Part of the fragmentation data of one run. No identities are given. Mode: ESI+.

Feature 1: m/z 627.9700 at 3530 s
	227.201 / 100
	175.133 / 73
	233.175 / 27
	280.263 / 17
	228.204 / 15
	313.274 / 12
	621.417 / 8
	413.267 / 8
	176.136 / 7
	291.216 / 6
	355.069 / 6
	309.227 / 6
	505.333 / 6
	327.289 / 5
	447.291 / 5
	234.177 / 5
	281.266 / 5
	563.375 / 4
	367.268 / 4
	239.089 / 4
	223.063 / 4
	299.061 / 4
	251.184 / 4
	389.250 / 4
	551.504 / 4
	225.044 / 3
	299.258 / 2
	173.118 / 2

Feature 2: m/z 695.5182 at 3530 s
	175.133 / 100
	413.266 / 87
	149.023 / 85
	233.175 / 48
	157.086 / 38
	157.122 / 37
	414.270 / 26
	301.141 / 21
	460.401 / 20
	621.417 / 19
	505.335 / 18
	679.461 / 18
	563.379 / 17
	177.164 / 16
	389.250 / 16
	447.294 / 16
	361.274 / 15
	167.034 / 14
	363.289 / 13
	693.538 / 12
	259.242 / 11
	291.216 / 11
	284.295 / 11
	176.136 / 10
	149.132 / 9
	150.027 / 8
	159.138 / 8
	581.242 / 8

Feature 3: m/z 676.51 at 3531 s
	175.133 / 100
	157.122 / 45
	233.175 / 45
	149.024 / 35
	159.138 / 13
	439.148 / 12
	565.346 / 11
	176.137 / 11
	177.164 / 10
	447.292 / 9
	288.289 / 8
	150.027 / 8
	621.417 / 8
	505.335 / 8
	291.216 / 8
	251.184 / 8
	537.490 / 7
	309.202 / 7
	383.087 / 6
	563.375 / 6
	173.117 / 6
	234.178 / 6
	393.300 / 6
	149.132 / 5
	389.255 / 5
	173.133 / 5
	259.241 / 3
	566.346 / 3

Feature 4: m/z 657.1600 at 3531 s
	175.133 / 100
	227.201 / 54
	157.122 / 43
	233.175 / 41
	294.279 / 20
	621.417 / 19
	563.377 / 19
	341.305 / 19
	505.333 / 19
	447.294 / 16
	313.274 / 15
	295.283 / 12
	389.250 / 12
	159.138 / 10
	228.204 / 9
	291.216 / 8
	149.024 / 8
	251.185 / 8
	176.137 / 8
	234.178 / 8
	413.266 / 7
	173.131 / 4
	161.132 / 4
	367.267 / 4
	309.226 / 3
	564.383 / 3
	149.132 / 3
	215.163 / 3

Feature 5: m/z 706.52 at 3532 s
	233.174 / 100
	536.247 / 69
	297.257 / 38
	535.247 / 33
	363.290 / 30
	537.246 / 28
	565.517 / 22
	309.226 / 21
	316.320 / 19
	291.216 / 17
	519.377 / 16
	227.199 / 12
	234.178 / 9
	251.184 / 9
	538.246 / 8
	313.273 / 7
	256.264 / 7
	566.521 / 7
	298.262 / 7
	349.257 / 7
	589.481 / 7
	635.420 / 7
	509.286 / 7
	299.257 / 7
	367.270 / 6
	321.315 / 6
	303.303 / 6
	233.196 / 6

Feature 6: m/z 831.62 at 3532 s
	283.263 / 100
	309.279 / 81
	184.073 / 69
	175.133 / 67
	257.248 / 66
	233.175 / 31
	413.266 / 25
	284.267 / 22
	310.282 / 21
	550.262 / 19
	441.298 / 15
	177.164 / 14
	606.323 / 13
	299.062 / 13
	191.143 / 11
	359.028 / 11
	189.164 / 10
	549.258 / 10
	551.260 / 9
	355.069 / 9
	313.273 / 9
	700.360 / 9
	737.501 / 8
	259.241 / 8
	363.288 / 8
	301.140 / 8
	447.291 / 8
	679.461 / 7

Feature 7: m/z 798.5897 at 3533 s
	149.023 / 100
	71.086 / 15
	59.050 / 11
	167.034 / 10
	57.071 / 9
	150.027 / 8
	184.073 / 5

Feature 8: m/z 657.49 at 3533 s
	175.133 / 100
	233.175 / 44
	157.122 / 42
	227.200 / 41
	341.304 / 15
	621.417 / 15
	505.333 / 14
	563.376 / 13
	159.138 / 11
	447.291 / 10
	149.024 / 10
	291.215 / 10
	294.279 / 10
	313.273 / 9
	176.136 / 9
	367.268 / 8
	413.264 / 8
	309.227 / 7
	228.204 / 7
	234.177 / 7
	251.184 / 6
	389.250 / 6
	173.117 / 5
	621.534 / 5
	145.101 / 4
	295.282 / 3
	137.107 / 3
	506.335 / 3

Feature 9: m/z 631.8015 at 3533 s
	175.133 / 100
	233.175 / 42
	157.122 / 39
	149.023 / 37
	413.266 / 16
	505.335 / 13
	313.274 / 11
	447.293 / 11
	176.136 / 10
	621.420 / 10
	563.376 / 10
	389.252 / 9
	159.138 / 9
	227.201 / 8
	133.086 / 8
	291.213 / 7
	228.204 / 6
	301.140 / 6
	414.270 / 6
	234.177 / 6
	251.184 / 6
	173.117 / 5
	367.268 / 5
	135.117 / 5
	133.101 / 5
	158.126 / 4
	309.226 / 4
	622.420 / 4

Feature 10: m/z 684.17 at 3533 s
	363.289 / 100
	259.242 / 92
	177.164 / 74
	361.274 / 35
	261.257 / 34
	189.164 / 29
	364.292 / 23
	649.518 / 18
	260.245 / 17
	205.195 / 14
	165.164 / 12
	151.148 / 10
	179.180 / 10
	178.167 / 10
	650.522 / 10
	149.132 / 10
	163.148 / 10
	175.133 / 10
	191.179 / 8
	362.277 / 8
	365.301 / 6
	149.023 / 6
	262.261 / 5
	233.174 / 5
	651.532 / 4
	190.167 / 4
	157.122 / 4
	391.284 / 4

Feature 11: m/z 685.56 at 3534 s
	363.289 / 100
	259.242 / 86
	177.164 / 69
	261.258 / 38
	361.273 / 29
	364.292 / 28
	189.164 / 28
	260.245 / 22
	205.195 / 17
	649.518 / 15
	165.164 / 12
	179.180 / 12
	178.167 / 12
	151.148 / 11
	149.132 / 11
	191.179 / 10
	163.148 / 10
	149.023 / 10
	262.261 / 10
	362.277 / 9
	365.301 / 9
	175.133 / 9
	650.522 / 9
	651.527 / 7
	190.167 / 5
	157.122 / 5
	263.273 / 4
	193.196 / 4

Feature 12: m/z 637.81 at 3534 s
	175.133 / 100
	233.175 / 47
	157.122 / 46
	149.023 / 32
	327.077 / 17
	621.418 / 15
	453.218 / 14
	447.293 / 14
	505.334 / 13
	563.375 / 13
	311.294 / 12
	171.102 / 11
	291.217 / 11
	525.181 / 10
	341.304 / 10
	176.136 / 10
	389.251 / 10
	159.138 / 9
	283.263 / 8
	581.246 / 8
	234.178 / 8
	133.086 / 7
	177.164 / 7
	309.226 / 6
	413.265 / 6
	280.263 / 6
	425.310 / 6
	251.185 / 6

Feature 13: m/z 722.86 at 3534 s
	175.133 / 100
	472.399 / 93
	184.073 / 50
	233.174 / 45
	297.258 / 45
	157.122 / 36
	363.289 / 29
	537.487 / 19
	473.403 / 18
	460.400 / 17
	149.023 / 16
	413.266 / 14
	257.247 / 14
	495.265 / 13
	299.258 / 12
	313.274 / 11
	535.241 / 10
	176.136 / 9
	474.417 / 9
	298.260 / 9
	159.138 / 9
	291.216 / 8
	177.163 / 8
	486.409 / 8
	538.485 / 8
	251.183 / 6
	367.266 / 6
	679.456 / 6

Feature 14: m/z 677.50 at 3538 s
	175.133 / 100
	233.175 / 41
	157.122 / 36
	565.344 / 26
	149.024 / 21
	288.290 / 15
	566.353 / 14
	509.285 / 12
	383.141 / 10
	439.203 / 10
	259.242 / 10
	439.149 / 10
	159.138 / 10
	149.133 / 9
	177.164 / 9
	176.136 / 9
	621.418 / 8
	291.217 / 8
	505.334 / 8
	310.310 / 8
	309.203 / 8
	675.533 / 8
	563.376 / 8
	367.270 / 7
	173.117 / 7
	389.255 / 7
	393.296 / 7
	173.133 / 6

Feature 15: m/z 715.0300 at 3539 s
	460.399 / 100
	712.645 / 53
	474.416 / 52
	461.403 / 50
	475.419 / 26
	175.133 / 18
	149.023 / 13
	462.406 / 11
	227.200 / 11
	233.174 / 8
	157.122 / 7
	476.422 / 6
	162.113 / 4
	679.460 / 2
	505.334 / 2

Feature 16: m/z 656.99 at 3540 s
	175.133 / 100
	294.279 / 62
	227.201 / 45
	157.122 / 42
	233.175 / 40
	295.283 / 21
	621.419 / 16
	505.334 / 14
	563.377 / 14
	447.292 / 12
	389.250 / 10
	291.217 / 10
	176.136 / 10
	149.023 / 10
	159.138 / 9
	251.185 / 7
	313.275 / 7
	367.270 / 7
	228.204 / 6
	234.179 / 6
	145.102 / 6
	309.227 / 6
	413.267 / 6
	173.117 / 6
	158.126 / 5
	173.133 / 5
	157.101 / 5
	276.268 / 5

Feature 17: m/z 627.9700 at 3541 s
	227.201 / 100
	149.023 / 65
	175.133 / 62
	157.122 / 30
	233.175 / 22
	228.204 / 15
	313.273 / 12
	167.034 / 11
	505.334 / 8
	621.419 / 8
	551.501 / 8
	447.290 / 7
	355.071 / 5
	159.138 / 5
	413.266 / 4
	389.250 / 4
	150.027 / 4
	563.376 / 4
	299.063 / 3
	367.268 / 3
	133.101 / 3
	133.086 / 3
	325.272 / 3
	327.290 / 3
	239.090 / 3
	135.117 / 3
	432.189 / 2
	145.101 / 2

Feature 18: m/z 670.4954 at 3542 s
	363.289 / 100
	364.293 / 74
	149.023 / 66
	259.242 / 58
	365.303 / 44
	261.258 / 39
	177.164 / 36
	260.245 / 33
	179.180 / 20
	175.133 / 20
	227.201 / 19
	651.533 / 19
	165.164 / 17
	205.195 / 17
	151.148 / 16
	191.180 / 14
	149.132 / 14
	189.164 / 13
	178.167 / 13
	650.522 / 12
	262.261 / 12
	361.274 / 11
	366.307 / 11
	233.174 / 10
	157.122 / 10
	652.535 / 9
	163.148 / 9
	193.196 / 9

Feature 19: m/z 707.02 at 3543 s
	175.133 / 100
	184.073 / 67
	157.122 / 49
	233.174 / 42
	363.290 / 16
	297.258 / 16
	149.023 / 13
	509.280 / 13
	291.216 / 12
	176.136 / 9
	705.516 / 9
	159.138 / 9
	565.518 / 8
	251.185 / 8
	234.177 / 8
	267.210 / 8
	327.077 / 7
	161.132 / 7
	227.201 / 7
	173.117 / 7
	177.164 / 6
	309.226 / 4
	313.274 / 4
	367.268 / 4
	173.132 / 4
	453.218 / 4
	635.429 / 4
	313.309 / 4

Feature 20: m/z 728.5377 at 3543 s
	175.133 / 100
	233.175 / 50
	157.122 / 42
	726.646 / 41
	236.149 / 21
	474.416 / 20
	550.557 / 20
	225.091 / 17
	251.107 / 15
	577.478 / 13
	291.216 / 13
	475.430 / 11
	159.138 / 11
	176.137 / 10
	490.371 / 10
	177.164 / 9
	679.460 / 9
	284.295 / 9
	488.432 / 8
	488.392 / 8
	299.061 / 8
	234.178 / 8
	563.375 / 8
	502.411 / 8
	474.370 / 8
	184.073 / 8
	456.368 / 8
	470.382 / 7

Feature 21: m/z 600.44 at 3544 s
	313.273 / 100
	565.519 / 81
	325.273 / 49
	327.289 / 48
	566.522 / 37
	314.277 / 27
	563.503 / 22
	326.277 / 16
	564.507 / 14
	328.292 / 13
	175.133 / 10
	137.132 / 9
	311.259 / 9
	151.148 / 7
	567.525 / 7
	157.122 / 6
	299.258 / 5
	135.117 / 5
	165.164 / 4
	315.280 / 4
	233.175 / 4
	257.247 / 3
	125.133 / 3
	149.133 / 3
	221.226 / 2
	233.226 / 2
	163.148 / 2

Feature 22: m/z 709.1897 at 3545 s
	175.133 / 100
	233.175 / 47
	472.400 / 43
	157.122 / 39
	460.400 / 30
	184.073 / 15
	149.023 / 13
	259.242 / 12
	205.195 / 12
	177.164 / 12
	707.617 / 10
	389.307 / 10
	176.136 / 10
	159.138 / 10
	291.216 / 10
	473.403 / 10
	217.195 / 9
	591.494 / 8
	361.273 / 8
	234.178 / 8
	227.201 / 8
	287.273 / 7
	509.283 / 7
	461.405 / 7
	486.414 / 6
	173.117 / 6
	189.164 / 6
	413.266 / 6

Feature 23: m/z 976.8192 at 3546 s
	149.023 / 100
	167.034 / 13
	71.086 / 12
	150.027 / 9
	191.143 / 8
	313.274 / 4
	95.086 / 4
	81.071 / 3
	109.102 / 3
	83.086 / 2

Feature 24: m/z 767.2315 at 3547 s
	175.133 / 100
	233.175 / 44
	184.073 / 14
	177.164 / 12
	185.081 / 12
	176.136 / 11
	299.061 / 10
	159.138 / 8
	291.217 / 8
	189.164 / 8
	225.042 / 7
	285.010 / 7
	167.034 / 7
	355.069 / 7
	234.177 / 6
	251.185 / 6
	309.226 / 6
	173.117 / 6
	359.028 / 6
	159.117 / 5
	163.148 / 5
	591.493 / 5
	259.242 / 5
	261.258 / 5
	313.274 / 5
	173.133 / 5
	689.510 / 5
	367.269 / 5

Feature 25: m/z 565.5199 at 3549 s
	95.086 / 100
	59.050 / 96
	81.071 / 76
	109.102 / 64
	57.071 / 63
	83.086 / 62
	69.071 / 52
	71.086 / 51
	97.102 / 47
	85.102 / 37
	67.055 / 33
	123.117 / 28
	87.045 / 18
	57.034 / 18
	55.055 / 17
	111.117 / 15
	117.091 / 14
	299.258 / 12
	137.132 / 12
	325.274 / 12
	99.081 / 9
	89.060 / 8
	115.076 / 8
	151.148 / 7
	121.101 / 7
	135.117 / 7
	96.089 / 6
	110.105 / 6

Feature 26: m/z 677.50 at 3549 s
	175.133 / 100
	233.175 / 43
	157.122 / 40
	565.345 / 26
	149.023 / 25
	621.417 / 13
	288.289 / 13
	509.278 / 11
	563.376 / 11
	505.334 / 10
	176.137 / 9
	159.138 / 8
	566.345 / 8
	439.203 / 8
	383.141 / 7
	447.297 / 6
	173.117 / 4
	510.284 / 4
	389.251 / 4
	309.227 / 4
	291.216 / 4
	234.178 / 4
	149.133 / 3
	145.101 / 3
	259.242 / 3
	205.195 / 3
	167.034 / 3
	630.545 / 3

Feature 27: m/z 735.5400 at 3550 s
	184.073 / 100
	175.133 / 41
	157.122 / 17
	233.174 / 16
	174.992 / 11
	551.502 / 9
	257.247 / 8
	185.077 / 7
	167.034 / 5
	313.273 / 5
	621.420 / 5
	679.460 / 4
	251.000 / 4
	291.216 / 4
	159.138 / 4
	505.337 / 4
	563.377 / 4
	300.291 / 4
	447.292 / 4
	227.200 / 4
	176.136 / 4
	252.997 / 3
	472.397 / 3
	622.610 / 3
	309.225 / 3
	389.248 / 3
	282.277 / 2
	251.184 / 2

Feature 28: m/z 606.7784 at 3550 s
	294.279 / 100
	175.133 / 23
	325.274 / 18
	295.283 / 12
	157.122 / 10
	276.268 / 9
	233.175 / 9
	323.258 / 8
	278.284 / 7
	290.284 / 6
	327.290 / 6
	306.279 / 5
	135.117 / 5
	313.274 / 5
	161.132 / 4
	175.148 / 4
	133.086 / 4
	304.299 / 4
	149.024 / 3
	149.133 / 3
	562.522 / 3
	292.299 / 3
	326.277 / 3
	280.265 / 3
	147.117 / 3
	176.136 / 3
	573.489 / 3
	159.138 / 3

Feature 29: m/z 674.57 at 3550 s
	149.023 / 100
	227.200 / 28
	175.133 / 28
	233.175 / 12
	150.027 / 12
	157.122 / 11
	167.034 / 10
	399.289 / 7
	255.268 / 7
	145.101 / 6
	385.274 / 6
	159.117 / 6
	228.204 / 6
	171.117 / 5
	393.299 / 5
	157.101 / 4
	169.101 / 4
	173.133 / 4
	143.086 / 4
	185.133 / 4
	147.117 / 4
	199.149 / 4
	183.116 / 4
	291.214 / 3
	293.226 / 3
	209.133 / 3
	213.164 / 3
	227.179 / 3

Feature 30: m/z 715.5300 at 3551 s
	713.649 / 100
	475.419 / 76
	461.403 / 73
	460.400 / 59
	474.416 / 58
	149.023 / 47
	175.133 / 38
	227.200 / 34
	712.643 / 20
	233.175 / 18
	476.423 / 16
	157.123 / 15
	462.408 / 14
	447.294 / 8
	563.376 / 7
	679.459 / 7
	505.335 / 6
	177.055 / 5
	389.249 / 5
	621.424 / 5
	313.274 / 5
	715.533 / 5
	150.027 / 5
	477.425 / 4
	176.137 / 4
	167.034 / 3
	463.411 / 2
	413.267 / 2

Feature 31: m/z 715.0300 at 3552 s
	474.416 / 100
	460.399 / 88
	712.645 / 73
	475.419 / 52
	149.023 / 40
	175.133 / 40
	461.403 / 40
	227.200 / 23
	233.175 / 17
	157.122 / 16
	476.423 / 9
	462.405 / 8
	505.334 / 6
	679.458 / 5
	563.376 / 5
	621.417 / 5
	159.138 / 4
	167.034 / 4
	447.292 / 4
	150.027 / 4
	177.054 / 4
	176.136 / 4
	291.216 / 4
	162.113 / 3
	309.227 / 3
	389.250 / 3
	456.368 / 2
	234.178 / 2

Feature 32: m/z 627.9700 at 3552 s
	227.200 / 100
	175.133 / 71
	233.175 / 29
	313.274 / 15
	228.204 / 15
	327.289 / 10
	551.503 / 10
	621.416 / 8
	291.217 / 7
	505.336 / 6
	563.377 / 6
	413.265 / 5
	176.136 / 5
	355.068 / 5
	309.225 / 5
	389.249 / 5
	447.293 / 4
	367.268 / 4
	234.178 / 4
	223.063 / 4
	251.185 / 4
	225.044 / 4
	325.273 / 4
	299.256 / 4
	299.060 / 3
	173.117 / 3
	215.164 / 3
	285.009 / 3

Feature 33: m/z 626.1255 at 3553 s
	227.200 / 100
	175.133 / 72
	149.023 / 65
	157.122 / 37
	233.174 / 34
	327.289 / 21
	313.273 / 14
	167.034 / 9
	176.136 / 8
	159.138 / 8
	150.027 / 7
	563.376 / 7
	291.216 / 6
	621.418 / 6
	309.227 / 6
	505.335 / 5
	133.086 / 5
	337.273 / 5
	135.117 / 5
	325.273 / 5
	447.293 / 5
	251.183 / 5
	299.062 / 5
	133.101 / 5
	367.270 / 4
	293.226 / 3
	234.178 / 3
	147.117 / 3

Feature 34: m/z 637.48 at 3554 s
	175.133 / 100
	233.175 / 51
	157.122 / 46
	149.023 / 24
	505.335 / 15
	447.291 / 11
	159.138 / 11
	563.373 / 11
	176.136 / 10
	291.216 / 10
	327.077 / 10
	621.421 / 10
	525.181 / 9
	310.309 / 9
	581.242 / 9
	565.289 / 8
	413.264 / 8
	309.226 / 8
	389.251 / 8
	171.101 / 7
	283.263 / 7
	251.185 / 7
	439.147 / 7
	337.024 / 6
	313.272 / 6
	234.179 / 6
	135.117 / 4
	133.086 / 4

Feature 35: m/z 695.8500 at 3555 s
	175.133 / 100
	149.023 / 97
	413.266 / 85
	460.399 / 58
	157.086 / 47
	233.174 / 44
	157.122 / 39
	693.538 / 32
	414.271 / 29
	301.141 / 29
	363.289 / 25
	621.417 / 21
	563.374 / 19
	389.250 / 19
	505.336 / 18
	679.460 / 18
	361.275 / 17
	259.242 / 15
	177.164 / 15
	225.043 / 14
	447.293 / 14
	389.305 / 13
	167.034 / 13
	581.246 / 13
	565.343 / 13
	299.061 / 12
	577.482 / 12
	622.419 / 11

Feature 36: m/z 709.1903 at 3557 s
	175.133 / 100
	460.400 / 53
	233.175 / 47
	157.122 / 38
	472.400 / 27
	149.023 / 14
	461.404 / 13
	474.416 / 12
	509.284 / 11
	291.216 / 10
	591.497 / 10
	486.417 / 10
	177.164 / 9
	259.242 / 9
	159.138 / 9
	176.136 / 9
	205.195 / 9
	389.307 / 8
	473.404 / 7
	361.273 / 7
	227.200 / 7
	217.195 / 6
	287.272 / 6
	313.274 / 6
	173.118 / 6
	309.227 / 6
	234.178 / 6
	251.185 / 6

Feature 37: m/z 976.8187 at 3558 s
	149.023 / 100
	71.086 / 12
	167.034 / 12
	150.027 / 9
	313.273 / 4
	191.143 / 3
	95.086 / 3
	81.071 / 2
	83.086 / 2
	109.102 / 2

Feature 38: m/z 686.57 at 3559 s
	363.289 / 100
	259.242 / 75
	177.164 / 55
	261.258 / 47
	364.293 / 31
	189.164 / 22
	205.195 / 20
	361.273 / 20
	260.245 / 18
	179.180 / 16
	165.164 / 14
	151.148 / 13
	262.261 / 12
	649.518 / 12
	191.180 / 11
	163.148 / 10
	365.303 / 10
	149.023 / 10
	149.132 / 10
	651.531 / 10
	650.525 / 10
	175.133 / 9
	362.277 / 8
	178.167 / 8
	263.272 / 5
	157.122 / 4
	190.167 / 4
	652.536 / 4

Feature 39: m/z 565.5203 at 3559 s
	59.050 / 100
	95.086 / 73
	81.071 / 54
	83.086 / 45
	69.071 / 43
	109.102 / 42
	57.071 / 40
	71.086 / 35
	97.102 / 32
	85.102 / 23
	123.117 / 21
	57.034 / 21
	67.055 / 21
	87.045 / 18
	111.117 / 14
	55.055 / 13
	117.091 / 12
	299.258 / 11
	89.060 / 10
	137.133 / 10
	325.273 / 10
	121.101 / 9
	115.076 / 9
	99.081 / 9
	135.117 / 8
	227.200 / 7
	173.079 / 4
	97.065 / 4

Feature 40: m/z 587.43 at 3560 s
	313.274 / 100
	551.503 / 59
	552.507 / 26
	314.277 / 25
	299.258 / 11
	123.117 / 9
	550.491 / 8
	327.289 / 7
	553.511 / 7
	137.132 / 7
	175.133 / 5
	151.148 / 5
	300.262 / 4
	257.248 / 4
	315.279 / 4
	165.164 / 3
	221.226 / 3
	157.122 / 2
	125.133 / 2
	326.276 / 2
	328.292 / 2
	413.268 / 2
	325.274 / 2

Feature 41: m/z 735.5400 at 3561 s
	184.073 / 100
	175.133 / 36
	157.122 / 15
	233.175 / 15
	300.290 / 10
	174.992 / 10
	622.610 / 9
	185.077 / 7
	282.279 / 7
	623.616 / 6
	621.416 / 6
	505.335 / 5
	679.460 / 5
	563.379 / 5
	313.273 / 5
	167.034 / 4
	291.217 / 4
	176.136 / 4
	551.503 / 4
	472.398 / 4
	159.138 / 4
	251.000 / 4
	592.540 / 4
	447.291 / 3
	264.268 / 3
	227.200 / 3
	301.293 / 3
	389.249 / 3

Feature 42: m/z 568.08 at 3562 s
	313.273 / 100
	551.503 / 36
	299.258 / 21
	123.117 / 21
	325.273 / 14
	314.277 / 13
	549.487 / 13
	552.506 / 11
	137.132 / 11
	227.201 / 11
	327.288 / 8
	151.148 / 8
	550.484 / 6
	311.257 / 6
	257.247 / 5
	165.164 / 5
	125.133 / 5
	175.133 / 5
	326.276 / 4
	135.117 / 4
	300.262 / 4
	282.315 / 3
	221.226 / 3
	550.559 / 3
	298.310 / 3
	149.133 / 3
	121.102 / 3
	157.123 / 3

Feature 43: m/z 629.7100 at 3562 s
	227.200 / 100
	175.133 / 80
	149.023 / 49
	233.174 / 35
	157.122 / 31
	413.265 / 30
	228.204 / 19
	313.273 / 15
	447.290 / 10
	301.142 / 10
	505.336 / 9
	225.043 / 5
	551.502 / 5
	327.290 / 5
	291.216 / 5
	563.375 / 5
	621.422 / 5
	135.117 / 4
	176.136 / 4
	159.139 / 4
	150.027 / 4
	389.248 / 4
	159.117 / 4
	158.126 / 4
	267.209 / 4
	133.086 / 3
	285.009 / 3
	325.272 / 3

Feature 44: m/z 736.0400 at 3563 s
	184.073 / 100
	175.133 / 33
	300.290 / 14
	233.174 / 14
	157.122 / 13
	622.614 / 10
	282.279 / 7
	185.077 / 7
	551.503 / 7
	313.274 / 7
	174.992 / 6
	623.616 / 6
	167.034 / 4
	505.334 / 4
	472.400 / 4
	679.463 / 4
	176.137 / 4
	447.293 / 4
	621.419 / 4
	389.251 / 4
	563.372 / 3
	227.200 / 3
	301.292 / 3
	159.138 / 3
	592.537 / 3
	264.267 / 3
	278.174 / 3
	252.996 / 3

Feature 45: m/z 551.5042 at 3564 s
	59.050 / 100
	95.086 / 100
	81.071 / 78
	57.071 / 73
	71.086 / 62
	109.102 / 61
	83.086 / 57
	69.071 / 57
	85.102 / 40
	97.102 / 36
	67.055 / 31
	123.117 / 26
	87.045 / 21
	55.055 / 20
	57.034 / 16
	111.117 / 15
	117.091 / 14
	137.133 / 11
	99.081 / 5
	92.044 / 5
	96.089 / 5
	110.105 / 5
	82.074 / 4
	107.086 / 3
	115.075 / 3
	84.090 / 3
	60.053 / 3
	97.065 / 3

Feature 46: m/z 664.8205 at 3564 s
	363.289 / 100
	259.242 / 69
	177.164 / 32
	649.519 / 19
	261.257 / 16
	361.273 / 15
	189.164 / 13
	495.266 / 12
	175.133 / 10
	149.132 / 8
	391.284 / 7
	205.195 / 6
	163.148 / 6
	151.148 / 5
	496.269 / 5
	191.179 / 5
	359.028 / 5
	165.164 / 4
	439.203 / 4
	157.122 / 4
	179.179 / 4
	257.225 / 4
	233.174 / 3
	203.179 / 2
	149.023 / 2
	551.331 / 2

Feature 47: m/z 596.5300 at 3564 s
	563.503 / 100
	313.273 / 83
	325.273 / 53
	299.061 / 30
	299.258 / 16
	339.289 / 13
	561.487 / 13
	311.258 / 12
	175.133 / 12
	294.279 / 12
	300.062 / 11
	135.117 / 11
	355.069 / 10
	280.263 / 9
	285.009 / 9
	137.132 / 8
	327.289 / 8
	151.148 / 8
	149.023 / 7
	278.284 / 7
	301.059 / 7
	149.133 / 7
	314.277 / 7
	225.043 / 6
	562.490 / 6
	292.298 / 5
	233.227 / 5
	157.122 / 5

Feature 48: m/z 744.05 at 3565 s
	184.073 / 100
	175.133 / 31
	564.572 / 16
	157.122 / 13
	299.062 / 13
	233.175 / 12
	413.266 / 12
	359.029 / 7
	312.326 / 7
	565.576 / 6
	285.010 / 6
	355.070 / 6
	300.062 / 6
	227.201 / 5
	489.397 / 5
	741.646 / 5
	414.270 / 4
	301.060 / 4
	167.056 / 4
	225.043 / 4
	176.136 / 4
	236.149 / 3
	360.029 / 3
	270.279 / 3
	301.141 / 3
	294.315 / 3
	344.975 / 3
	159.138 / 3

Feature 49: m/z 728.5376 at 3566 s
	474.415 / 100
	726.660 / 46
	475.418 / 45
	175.133 / 20
	476.421 / 10
	233.175 / 9
	157.122 / 8
	225.091 / 3
	251.107 / 3
	236.149 / 3
	502.411 / 2
	291.217 / 2
	162.112 / 2
	168.078 / 2

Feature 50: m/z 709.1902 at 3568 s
	460.400 / 100
	461.403 / 21
	175.133 / 20
	233.175 / 9
	157.122 / 8
	472.400 / 5
	474.416 / 5
	486.417 / 3
	149.023 / 3
	291.216 / 2
	176.136 / 2

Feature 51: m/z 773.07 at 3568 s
	184.073 / 100
	175.133 / 34
	233.175 / 13
	413.266 / 10
	191.143 / 9
	383.204 / 8
	291.216 / 4
	414.270 / 4
	737.497 / 3
	299.061 / 3
	185.077 / 3
	447.295 / 3
	176.136 / 3
	621.419 / 3
	384.206 / 3
	301.141 / 3
	285.011 / 3
	505.333 / 3
	563.377 / 3
	594.580 / 2
	313.274 / 2
	509.227 / 2
	309.227 / 2
	173.118 / 2
	225.042 / 2
	359.028 / 2
	383.086 / 2
	355.070 / 2

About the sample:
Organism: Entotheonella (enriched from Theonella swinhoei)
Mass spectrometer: Q Exactive
Title: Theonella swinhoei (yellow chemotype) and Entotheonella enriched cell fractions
